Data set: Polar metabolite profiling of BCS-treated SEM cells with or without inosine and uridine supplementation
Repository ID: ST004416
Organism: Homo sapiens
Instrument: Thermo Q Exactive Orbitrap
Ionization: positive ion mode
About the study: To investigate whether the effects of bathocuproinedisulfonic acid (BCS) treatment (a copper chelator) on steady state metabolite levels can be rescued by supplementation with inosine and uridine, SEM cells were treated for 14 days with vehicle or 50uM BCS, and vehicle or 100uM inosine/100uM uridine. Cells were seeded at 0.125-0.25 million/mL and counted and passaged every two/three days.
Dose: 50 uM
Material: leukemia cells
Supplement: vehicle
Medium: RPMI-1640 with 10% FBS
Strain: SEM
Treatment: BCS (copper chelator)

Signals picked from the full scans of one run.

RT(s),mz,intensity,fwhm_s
125,393.285,1.4e7,29
125,672.408,1.1e7,25
125,738.949,4.5e6,24
125,434.312,2.6e6,29
125,782.974,2.4e6,22
125,542.336,2.3e6,24
125,312.325,1.5e6,32
125,813.681,1.5e6,28
125,345.274,1.4e6,19
125,317.243,1.0e6,23
125,673.911,9.8e5,21
125,717.938,8.9e5,17
125,403.280,8.8e5,15
126,716.433,8.1e6,25
126,628.883,6.8e6,23
126,693.408,4.1e6,20
126,747.608,2.1e6,33
126,826.497,1.6e6,23
126,784.489,1.3e6,19
126,695.925,1.1e6,19
126,384.295,9.4e5,24
127,470.068,3.7e7,5
127,694.420,1.0e7,25
127,562.343,6.1e6,22
127,824.483,3.7e6,22
127,696.436,3.1e6,20
127,513.320,2.2e6,29
127,804.486,2.0e6,21
127,502.041,1.5e6,14
127,912.536,1.4e6,19
128,524.371,2.5e6,23
128,496.339,2.0e6,21
128,740.463,1.9e6,21
128,379.248,1.5e6,22
128,509.312,1.4e6,19
128,368.719,1.3e6,18
128,346.706,1.2e6,17
128,586.696,8.9e5,19
129,648.379,1.3e7,18
129,692.405,1.2e7,20
129,650.395,1.2e7,23
129,628.381,1.2e7,23
129,606.369,1.0e7,22
129,736.431,9.3e6,20
129,738.446,6.7e6,23
129,335.105,5.9e6,16
129,780.457,5.9e6,20
129,608.385,5.8e6,20
129,540.330,5.1e6,20
129,160.043,4.6e6,18
129,652.410,4.4e6,20
129,465.285,3.6e6,21
129,717.436,2.4e6,25
129,487.298,2.3e6,23
129,176.071,2.2e6,15
129,443.774,1.7e6,22
129,557.011,1.7e6,30
129,521.336,1.5e6,21
129,572.021,1.3e6,24
129,401.262,1.2e6,24
129,543.005,1.2e6,24
129,208.170,1.1e6,17
129,869.512,1.1e6,21
131,226.180,2.8e7,16
131,244.190,1.6e7,15
131,604.354,1.2e7,18
131,560.327,1.1e7,17
131,584.356,8.0e6,22
131,399.248,6.2e6,30
131,421.259,5.1e6,23
131,377.233,4.5e6,21
131,562.844,3.5e6,20
131,518.318,3.5e6,16
131,527.661,3.0e6,26
131,289.212,2.4e6,18
131,483.634,2.1e6,23
131,498.644,2.0e6,28
131,327.008,1.3e6,25
131,513.654,1.1e6,26
131,180.175,1.1e6,17
131,329.005,1.1e6,28
131,333.207,9.7e5,8
132,564.358,6.2e6,18
132,512.985,2.9e6,28
132,496.304,2.0e6,20
132,198.185,1.7e6,21
132,468.959,1.5e6,23
132,309.227,1.5e6,24
132,474.291,1.1e6,18
133,212.164,7.5e6,11
133,520.333,6.4e6,17
133,540.832,2.7e6,22
133,357.235,1.5e6,17
133,229.199,9.6e5,47
134,230.175,3.1e6,13
134,561.330,2.8e6,17
134,355.219,2.2e6,22
134,163.075,1.2e6,24
134,295.211,1.0e6,16
135,251.185,1.8e6,17
136,343.295,2.7e7,11
136,516.301,7.7e6,16
136,476.306,5.9e6,15
136,472.275,5.2e6,13
136,432.280,5.1e6,13
136,198.149,4.0e6,11
136,240.232,3.5e6,13
136,149.060,2.7e6,31
136,216.159,1.4e6,9
137,315.264,1.1e7,11
137,241.170,6.3e6,25
137,388.253,4.5e6,10
137,428.248,2.5e6,10
137,240.162,1.3e6,22
137,216.196,1.2e6,18
137,214.180,1.0e6,32
139,344.227,3.2e6,11
139,212.201,2.0e6,11
139,242.174,1.8e6,24
143,239.066,1.0e7,13
143,300.201,2.5e6,18
143,283.175,1.8e6,18
144,287.232,1.2e7,21
144,184.170,3.4e6,22
145,256.175,2.0e6,18
145,184.133,1.0e6,17
147,239.149,8.8e6,21
149,521.083,8.5e6,22
149,238.082,1.1e6,15
151,315.227,1.6e6,38
152,195.123,9.1e6,15
155,188.128,1.1e6,16
155,227.175,9.8e5,18
156,114.091,2.8e6,10
156,142.123,1.0e6,20
157,170.117,3.0e6,18
157,149.071,1.2e6,17
157,121.076,1.1e6,10
157,417.020,9.3e5,16
158,167.081,8.1e6,12
158,259.201,1.2e6,17
162,168.123,9.9e5,14
163,151.096,4.6e6,12
167,170.045,4.8e6,16
167,355.063,1.0e6,16
168,188.055,2.9e6,15
168,246.170,1.4e6,18
171,502.041,2.0e6,5
171,256.092,1.0e6,13
174,155.081,1.0e6,12
175,878.876,9.8e5,13
177,477.950,4.3e6,30
178,466.907,2.2e6,15
178,873.920,1.4e6,17
179,123.055,3.3e6,9
179,445.952,8.8e5,31
180,450.933,9.6e6,14
181,102.055,1.3e6,11
182,232.154,7.0e6,15
183,410.940,2.3e6,36
183,165.048,1.2e6,17
185,289.091,1.1e7,15
186,127.039,8.9e6,15
188,445.977,1.5e8,47
188,257.076,1.7e7,39
188,449.968,9.1e5,34
190,647.458,7.7e6,95
190,353.116,1.8e6,43
191,185.092,1.4e7,15
191,220.118,9.6e6,49
196,648.461,3.8e6,87
197,221.121,1.0e6,46
201,170.081,2.7e6,15
202,343.113,2.2e6,30
203,649.464,9.4e5,83
205,113.071,9.5e5,15
217,180.087,6.1e6,25
218,120.081,2.7e6,6
226,143.081,2.0e6,18
229,166.086,1.1e7,13
229,136.062,6.2e6,16
232,117.085,3.5e6,7
232,172.106,1.7e6,28
234,166.086,1.2e7,13
234,129.105,1.1e7,28
234,114.066,3.3e6,15
234,128.101,9.8e5,29
235,120.081,6.0e6,28
235,175.110,1.8e6,28
235,126.101,9.8e5,28
236,176.113,1.9e7,30
236,289.055,4.9e6,25
236,414.034,1.1e6,43
239,117.085,3.4e6,8
250,120.081,2.5e6,13
256,133.105,1.3e6,23
257,204.123,3.3e6,24
259,809.977,2.6e7,80
259,417.003,3.8e6,78
259,92.110,2.0e6,16
